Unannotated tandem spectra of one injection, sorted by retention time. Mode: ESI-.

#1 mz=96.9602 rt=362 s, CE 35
78.958 <1000>; 79.957 <130>; 96.959 <361>

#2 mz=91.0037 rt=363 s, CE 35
70.685 <983>; 72.153 <1000>; 79.029 <922>

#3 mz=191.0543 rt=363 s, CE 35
100.932 <99>; 102.948 <1000>; 146.938 <173>; 147.027 <52>; 147.032 <71>; 148.035 <352>; 161.043 <110>; 191.053 <202>

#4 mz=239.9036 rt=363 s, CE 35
53.057 <432>; 54.038 <381>; 104.102 <448>; 142.903 <442>; 149.907 <681>; 151.922 <678>; 167.917 <1000>

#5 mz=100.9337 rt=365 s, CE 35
53.061 <626>; 59.711 <635>; 68.673 <596>; 78.129 <698>; 79.566 <834>; 82.680 <732>; 86.168 <718>; 91.522 <1000>

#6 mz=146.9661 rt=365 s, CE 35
50.072 <50>; 52.903 <48>; 61.988 <1000>; 89.024 <118>; 100.932 <66>; 102.931 <201>; 102.948 <186>; 108.145 <47>; 146.965 <88>

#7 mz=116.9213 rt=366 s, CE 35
99.925 <1000>; 100.925 <31>

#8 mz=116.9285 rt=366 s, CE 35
99.925 <958>; 100.925 <29>; 116.928 <1000>

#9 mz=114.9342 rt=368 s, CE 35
63.034 <63>; 72.010 <85>; 97.931 <940>; 114.933 <1000>

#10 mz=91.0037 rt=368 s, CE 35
52.277 <1000>; 52.424 <785>; 69.048 <980>; 70.913 <860>

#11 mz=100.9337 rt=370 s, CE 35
77.756 <814>; 77.766 <1000>; 82.042 <825>; 93.994 <830>; 94.809 <829>

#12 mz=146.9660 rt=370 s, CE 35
61.988 <1000>; 79.019 <48>; 89.024 <119>; 102.931 <152>; 102.948 <195>; 138.885 <54>; 146.965 <118>

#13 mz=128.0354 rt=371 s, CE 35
52.238 <176>; 57.457 <189>; 58.785 <177>; 72.277 <225>; 81.713 <187>; 114.273 <191>; 128.035 <1000>

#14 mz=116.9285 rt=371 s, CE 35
99.925 <912>; 100.925 <28>; 116.928 <1000>

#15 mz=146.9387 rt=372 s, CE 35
50.040 <36>; 61.988 <1000>; 89.024 <73>; 99.136 <36>; 100.925 <48>; 100.979 <34>; 102.931 <108>; 102.948 <61>

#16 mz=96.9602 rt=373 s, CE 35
78.958 <1000>; 79.957 <137>; 96.959 <367>

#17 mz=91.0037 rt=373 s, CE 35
57.912 <1000>; 65.081 <957>

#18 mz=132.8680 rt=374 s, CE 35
78.958 <88>; 96.969 <87>; 99.925 <160>; 100.933 <494>; 102.931 <199>; 115.003 <84>; 115.920 <1000>; 124.021 <34>; 132.867 <699>

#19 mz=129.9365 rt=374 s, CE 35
61.988 <1000>; 75.009 <80>; 88.040 <251>; 99.123 <83>; 104.125 <96>

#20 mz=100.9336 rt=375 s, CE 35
52.871 <860>; 53.063 <923>; 61.240 <910>; 70.557 <945>; 74.571 <1000>; 75.102 <954>

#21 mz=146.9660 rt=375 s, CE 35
59.041 <34>; 61.988 <1000>; 82.980 <37>; 89.024 <88>; 93.004 <38>; 102.931 <125>; 102.948 <117>; 110.867 <46>; 116.109 <53>; 146.965 <57>

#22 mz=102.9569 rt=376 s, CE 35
53.453 <1000>; 55.950 <878>; 57.221 <920>; 58.743 <901>; 64.774 <853>; 66.488 <835>; 94.088 <921>; 98.728 <933>

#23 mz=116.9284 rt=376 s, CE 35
99.925 <768>; 100.925 <23>; 116.928 <1000>

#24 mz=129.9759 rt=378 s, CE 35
57.020 <82>; 61.988 <1000>; 88.040 <244>; 90.107 <82>; 114.860 <96>

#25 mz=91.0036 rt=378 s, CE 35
50.222 <1000>; 52.645 <794>; 61.056 <891>; 65.640 <921>; 70.160 <817>; 70.349 <962>; 74.419 <879>; 82.182 <783>

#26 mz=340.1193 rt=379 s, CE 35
61.988 <1000>; 78.959 <118>; 96.969 <375>; 149.906 <198>; 151.922 <396>; 195.912 <136>; 239.902 <318>; 293.872 <148>

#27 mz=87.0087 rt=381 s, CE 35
54.210 <337>; 76.152 <310>; 87.008 <1000>

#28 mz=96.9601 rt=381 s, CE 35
78.958 <1000>; 79.957 <127>; 96.959 <404>

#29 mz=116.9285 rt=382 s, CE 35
99.925 <744>; 116.928 <1000>

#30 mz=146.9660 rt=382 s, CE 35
51.957 <54>; 52.081 <56>; 61.988 <1000>; 89.024 <107>; 100.933 <58>; 102.931 <164>; 102.948 <119>; 146.965 <72>

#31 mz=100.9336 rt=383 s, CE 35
51.885 <964>; 94.712 <1000>

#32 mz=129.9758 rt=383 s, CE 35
56.996 <115>; 61.988 <1000>; 63.047 <92>; 88.040 <351>; 88.056 <97>

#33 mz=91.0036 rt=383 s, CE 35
50.007 <866>; 50.184 <892>; 52.630 <879>; 55.465 <839>; 57.101 <978>; 63.315 <799>; 64.367 <908>; 65.985 <810>; 67.773 <1000>; 75.236 <882>

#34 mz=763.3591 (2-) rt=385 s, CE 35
128.035 <430>; 131.082 <70>; 173.466 <167>; 173.474 <73>; 189.077 <74>; 198.124 <115>; 242.113 <86>; 284.135 <131>; 528.228 <120>; 763.352 <1000>

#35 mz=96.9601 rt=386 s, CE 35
78.958 <1000>; 79.957 <116>; 96.959 <370>

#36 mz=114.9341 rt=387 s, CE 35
53.018 <66>; 93.029 <61>; 97.931 <774>; 111.063 <64>; 114.933 <1000>

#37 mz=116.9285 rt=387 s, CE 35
99.925 <767>; 116.928 <1000>

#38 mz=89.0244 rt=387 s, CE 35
71.013 <14>; 89.024 <1000>

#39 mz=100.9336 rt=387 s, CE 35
52.002 <864>; 58.152 <864>; 58.942 <1000>; 67.217 <997>; 72.176 <989>; 77.723 <803>; 82.407 <868>

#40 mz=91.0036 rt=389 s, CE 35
61.958 <971>; 62.194 <963>; 62.956 <1000>; 71.858 <975>

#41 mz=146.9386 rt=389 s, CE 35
58.914 <45>; 61.988 <1000>; 65.022 <48>; 81.907 <43>; 89.024 <103>; 102.931 <171>; 102.948 <95>

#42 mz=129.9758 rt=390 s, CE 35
53.947 <72>; 60.004 <75>; 61.988 <1000>; 88.040 <264>

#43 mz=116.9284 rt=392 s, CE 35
99.925 <770>; 116.928 <1000>

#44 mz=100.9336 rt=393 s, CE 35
52.001 <898>; 52.946 <1000>

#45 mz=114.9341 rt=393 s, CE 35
53.348 <72>; 56.804 <69>; 58.739 <66>; 61.100 <62>; 65.301 <64>; 67.140 <63>; 71.151 <67>; 95.828 <78>; 97.931 <837>; 114.933 <1000>

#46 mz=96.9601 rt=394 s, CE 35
78.958 <1000>; 79.957 <125>; 96.959 <425>

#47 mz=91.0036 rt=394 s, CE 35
53.260 <993>; 54.957 <880>; 60.488 <969>; 62.522 <977>; 63.520 <992>; 78.531 <1000>

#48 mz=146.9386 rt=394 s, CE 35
50.063 <41>; 61.988 <1000>; 88.076 <43>; 89.024 <83>; 102.931 <175>; 102.948 <64>; 115.857 <43>; 128.061 <39>; 132.845 <44>

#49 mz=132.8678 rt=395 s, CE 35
78.958 <105>; 96.969 <67>; 99.925 <165>; 100.925 <69>; 100.933 <467>; 102.931 <169>; 102.937 <53>; 115.003 <56>; 115.920 <924>; 132.867 <1000>

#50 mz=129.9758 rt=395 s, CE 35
61.988 <1000>; 64.068 <72>; 88.040 <279>

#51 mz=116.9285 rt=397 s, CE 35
99.925 <854>; 100.925 <27>; 116.928 <1000>

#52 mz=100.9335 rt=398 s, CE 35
59.713 <1000>; 65.362 <998>; 93.017 <903>

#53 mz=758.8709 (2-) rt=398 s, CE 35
127.050 <86>; 128.035 <706>; 145.097 <211>; 212.139 <209>; 256.129 <404>; 663.327 <148>; 685.337 <52>; 734.855 <71>; 736.850 <62>; 758.865 <1000>

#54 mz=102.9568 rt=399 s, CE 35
50.241 <836>; 59.474 <1000>; 66.343 <925>; 70.777 <922>; 72.953 <890>; 73.010 <918>

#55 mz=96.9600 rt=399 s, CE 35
78.958 <1000>; 79.957 <127>; 96.959 <363>

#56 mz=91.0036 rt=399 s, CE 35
58.845 <1000>; 65.930 <933>

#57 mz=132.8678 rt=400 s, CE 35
63.061 <40>; 78.959 <41>; 96.969 <58>; 99.925 <100>; 100.933 <500>; 102.931 <178>; 115.003 <57>; 115.920 <1000>; 132.867 <718>

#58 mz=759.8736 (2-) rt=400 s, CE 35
127.051 <117>; 128.035 <1000>; 129.038 <97>; 145.097 <290>; 212.139 <267>; 256.129 <436>; 257.132 <112>; 663.827 <90>; 664.330 <107>; 759.868 <882>

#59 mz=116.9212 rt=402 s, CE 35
99.925 <1000>; 100.925 <38>

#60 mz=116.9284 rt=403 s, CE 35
99.925 <894>; 100.925 <27>; 116.928 <1000>

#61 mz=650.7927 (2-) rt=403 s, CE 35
115.051 <204>; 128.035 <226>; 145.061 <57>; 145.097 <70>; 181.097 <71>; 212.139 <59>; 256.129 <135>; 339.166 <57>; 641.783 <263>; 650.788 <1000>

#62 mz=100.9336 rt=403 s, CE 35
50.503 <754>; 53.375 <749>; 56.826 <765>; 66.422 <805>; 79.297 <804>; 84.271 <1000>

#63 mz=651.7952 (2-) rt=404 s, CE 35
115.051 <294>; 128.035 <351>; 145.061 <75>; 145.097 <99>; 181.097 <117>; 212.139 <97>; 256.129 <169>; 642.285 <131>; 642.785 <237>; 651.790 <1000>

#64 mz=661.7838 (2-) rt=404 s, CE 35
115.051 <175>; 128.035 <235>; 145.061 <49>; 145.097 <53>; 181.097 <64>; 212.139 <46>; 256.129 <89>; 652.773 <159>; 653.275 <53>; 661.779 <1000>

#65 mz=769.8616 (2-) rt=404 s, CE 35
127.050 <96>; 128.035 <223>; 173.470 <100>; 278.110 <288>; 435.209 <129>; 645.807 <116>; 674.318 <282>; 702.826 <127>; 747.842 <127>; 769.856 <1000>

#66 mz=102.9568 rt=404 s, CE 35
52.985 <756>; 57.250 <781>; 61.482 <988>; 66.299 <773>; 68.402 <797>; 74.961 <918>; 82.347 <1000>; 98.349 <980>

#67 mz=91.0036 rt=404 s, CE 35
61.908 <1000>; 86.853 <883>

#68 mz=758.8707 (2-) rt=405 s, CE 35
127.051 <52>; 128.035 <650>; 145.097 <175>; 212.139 <171>; 256.129 <363>; 663.326 <126>; 734.855 <58>; 736.854 <56>; 749.860 <60>; 758.865 <1000>

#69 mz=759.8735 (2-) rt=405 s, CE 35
127.050 <120>; 128.035 <1000>; 129.038 <103>; 145.097 <236>; 212.139 <243>; 256.129 <527>; 257.133 <117>; 663.828 <132>; 664.329 <104>; 759.868 <894>

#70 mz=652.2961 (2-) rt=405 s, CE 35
115.051 <342>; 128.035 <347>; 145.061 <77>; 145.097 <103>; 181.097 <113>; 212.139 <104>; 256.129 <153>; 642.785 <204>; 643.286 <220>; 652.291 <1000>

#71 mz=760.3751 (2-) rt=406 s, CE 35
127.050 <186>; 128.035 <1000>; 129.038 <181>; 145.097 <255>; 148.794 <140>; 148.803 <132>; 212.139 <225>; 256.129 <360>; 664.830 <143>; 760.368 <670>

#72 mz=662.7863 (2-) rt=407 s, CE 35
78.959 <108>; 115.051 <262>; 128.035 <348>; 145.061 <95>; 145.097 <95>; 181.098 <98>; 256.129 <134>; 653.277 <132>; 653.776 <172>; 662.781 <1000>

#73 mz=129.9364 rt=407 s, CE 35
60.971 <73>; 61.988 <1000>; 66.985 <102>; 84.078 <85>; 88.040 <241>

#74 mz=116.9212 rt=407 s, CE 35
99.925 <1000>

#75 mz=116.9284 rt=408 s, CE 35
99.925 <1000>; 116.928 <995>

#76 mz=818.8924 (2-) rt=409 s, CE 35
127.051 <89>; 128.035 <979>; 145.097 <360>; 173.470 <86>; 184.072 <63>; 212.139 <375>; 256.129 <747>; 796.868 <133>; 809.880 <74>; 818.886 <1000>

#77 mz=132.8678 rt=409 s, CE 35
71.013 <46>; 78.958 <92>; 96.969 <63>; 99.925 <140>; 100.933 <615>; 102.931 <156>; 102.937 <45>; 115.003 <84>; 115.920 <1000>; 132.867 <726>

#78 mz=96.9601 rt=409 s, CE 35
78.958 <1000>; 79.957 <133>; 96.959 <363>

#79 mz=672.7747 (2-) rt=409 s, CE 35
115.051 <274>; 128.035 <120>; 145.060 <102>; 148.776 <118>; 148.785 <156>; 148.793 <162>; 148.802 <132>; 173.465 <148>; 663.764 <143>; 672.768 <1000>

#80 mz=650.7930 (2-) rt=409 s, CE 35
115.051 <175>; 128.035 <211>; 145.097 <65>; 181.097 <65>; 212.139 <55>; 256.129 <107>; 339.166 <51>; 641.783 <240>; 642.285 <52>; 650.788 <1000>

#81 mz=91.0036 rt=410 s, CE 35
55.655 <787>; 57.348 <765>; 60.487 <847>; 65.718 <948>; 72.072 <737>; 73.187 <720>; 78.380 <1000>; 82.852 <880>; 86.359 <816>; 89.333 <865>

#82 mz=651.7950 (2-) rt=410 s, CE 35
115.051 <310>; 128.035 <331>; 145.097 <101>; 173.468 <110>; 181.097 <111>; 212.139 <94>; 256.129 <179>; 642.284 <126>; 642.785 <229>; 651.790 <1000>

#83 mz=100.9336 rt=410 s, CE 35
55.124 <821>; 72.215 <660>; 78.321 <800>; 83.303 <1000>; 86.490 <719>; 96.713 <891>

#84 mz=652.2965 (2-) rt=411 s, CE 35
96.969 <83>; 115.051 <283>; 128.035 <348>; 145.097 <114>; 181.097 <89>; 212.139 <96>; 256.129 <130>; 642.784 <166>; 643.284 <189>; 652.291 <1000>

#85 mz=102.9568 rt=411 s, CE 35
50.791 <783>; 52.395 <884>; 54.390 <779>; 55.970 <839>; 60.067 <794>; 61.113 <819>; 63.664 <1000>; 76.137 <996>; 86.233 <866>; 90.642 <790>

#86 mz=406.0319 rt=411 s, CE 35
61.988 <1000>; 154.857 <182>; 172.165 <168>; 213.764 <190>; 236.739 <166>; 260.076 <156>; 300.811 <170>; 376.168 <163>

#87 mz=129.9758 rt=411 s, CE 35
51.970 <52>; 61.988 <1000>; 88.040 <167>; 114.043 <55>

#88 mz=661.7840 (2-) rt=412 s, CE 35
78.958 <59>; 115.051 <192>; 128.035 <242>; 145.097 <65>; 173.465 <182>; 181.097 <85>; 212.139 <61>; 256.129 <97>; 652.774 <250>; 661.779 <1000>

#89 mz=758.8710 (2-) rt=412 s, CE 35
124.040 <96>; 128.034 <953>; 145.097 <320>; 173.466 <198>; 212.139 <256>; 216.134 <87>; 256.129 <505>; 663.325 <120>; 736.847 <119>; 758.860 <1000>

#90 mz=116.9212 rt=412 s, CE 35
99.925 <1000>; 100.925 <31>

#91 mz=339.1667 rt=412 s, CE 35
72.992 <50>; 78.958 <389>; 96.969 <1000>; 101.023 <75>; 102.948 <40>; 146.938 <86>; 158.924 <63>; 176.935 <63>; 241.011 <195>; 339.164 <372>

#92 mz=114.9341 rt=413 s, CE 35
51.555 <57>; 54.645 <69>; 56.642 <54>; 75.575 <61>; 78.572 <55>; 80.279 <55>; 83.265 <56>; 92.959 <62>; 97.931 <897>; 114.933 <1000>

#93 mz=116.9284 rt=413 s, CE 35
99.925 <991>; 100.925 <39>; 116.928 <1000>

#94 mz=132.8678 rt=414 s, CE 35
78.958 <58>; 96.969 <42>; 99.925 <173>; 100.933 <534>; 102.931 <184>; 102.937 <52>; 115.003 <86>; 115.920 <1000>; 132.867 <656>

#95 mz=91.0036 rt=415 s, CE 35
54.104 <1000>; 61.621 <803>; 68.767 <776>; 80.910 <871>; 87.954 <963>

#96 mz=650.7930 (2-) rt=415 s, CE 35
115.051 <190>; 128.035 <225>; 145.061 <60>; 145.097 <65>; 173.468 <59>; 181.097 <84>; 212.139 <63>; 256.129 <150>; 641.783 <201>; 650.788 <1000>

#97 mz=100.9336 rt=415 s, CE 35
54.376 <1000>; 66.554 <999>; 69.586 <955>; 77.569 <943>; 79.847 <968>; 90.303 <893>; 93.352 <976>; 95.191 <927>

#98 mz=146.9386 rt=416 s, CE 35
61.988 <1000>; 65.894 <33>; 78.966 <39>; 89.024 <44>; 100.925 <41>; 100.933 <83>; 102.931 <170>; 102.937 <33>; 102.948 <84>

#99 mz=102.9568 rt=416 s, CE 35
51.297 <854>; 51.769 <881>; 52.258 <962>; 56.472 <892>; 57.172 <1000>; 61.708 <945>; 65.912 <855>; 77.526 <965>; 85.498 <910>; 93.051 <846>

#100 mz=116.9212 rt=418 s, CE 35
99.925 <1000>; 100.925 <35>

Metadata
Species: Homo sapiens
Acquired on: Thermo Fusion Tribrid Orbitrap
Sample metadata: material: colon biopsy; treatment: none (non-IBD control); clinical group: non-IBD control; chromatography: Reversed phase; ACQUITY UPLC CSH C18 (100 x 1 mm, 1.7 um); factor: Control
Study: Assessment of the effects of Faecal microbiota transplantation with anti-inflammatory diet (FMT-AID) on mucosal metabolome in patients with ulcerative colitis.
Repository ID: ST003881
